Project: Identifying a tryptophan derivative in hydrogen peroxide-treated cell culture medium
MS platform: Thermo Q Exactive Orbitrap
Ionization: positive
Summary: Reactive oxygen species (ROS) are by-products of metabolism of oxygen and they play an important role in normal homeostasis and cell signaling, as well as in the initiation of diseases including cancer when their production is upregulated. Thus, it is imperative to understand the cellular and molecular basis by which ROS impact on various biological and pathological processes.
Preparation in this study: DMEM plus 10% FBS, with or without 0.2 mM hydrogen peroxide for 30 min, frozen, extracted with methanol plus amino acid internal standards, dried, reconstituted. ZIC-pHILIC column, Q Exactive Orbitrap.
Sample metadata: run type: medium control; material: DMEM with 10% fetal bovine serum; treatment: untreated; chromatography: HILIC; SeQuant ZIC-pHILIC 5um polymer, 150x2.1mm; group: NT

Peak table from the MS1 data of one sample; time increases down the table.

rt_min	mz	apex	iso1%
2.74	420.3096	2.4e5	-
2.74	389.1103	2.4e5	-
2.74	256.8498	2.2e5	54
2.74	327.2707	2.1e5	-
2.74	191.1425	2.0e5	-
2.74	297.0816	1.5e5	-
2.74	374.3249	1.5e5	-
2.74	296.2939	1.4e5	-
2.74	208.1691	1.3e5	-
2.74	676.4901	1.1e5	-
2.74	173.1323	1.1e5	-
2.74	424.3620	1.1e5	-
2.74	346.2728	1.1e5	-
2.74	375.2420	9.8e4	-
2.74	482.4040	9.8e4	-
2.74	360.3460	9.5e4	-
2.74	512.4145	9.2e4	-
2.74	438.3777	8.5e4	-
2.74	358.3096	8.5e4	-
2.74	357.2987	8.5e4	-
2.74	550.2318	8.3e4	-
2.74	88.5623	8.2e4	-
2.74	163.1478	7.5e4	-
2.74	369.2987	7.3e4	-
2.74	334.3094	7.1e4	-
2.74	287.2360	6.3e4	-
2.77	369.3461	3.6e5	32
2.77	307.1894	3.6e5	-
2.77	391.3405	3.5e5	19
2.77	320.2574	3.1e5	-
2.77	379.2833	2.8e5	-
2.77	298.3096	2.4e5	-
2.77	340.2836	2.2e5	-
2.77	221.1167	2.1e5	-
2.77	223.0631	2.1e5	-
2.77	417.3561	1.7e5	-
2.77	316.2837	1.6e5	-
2.77	111.0443	1.5e5	-
2.77	558.4198	1.5e5	-
2.77	380.3360	1.4e5	-
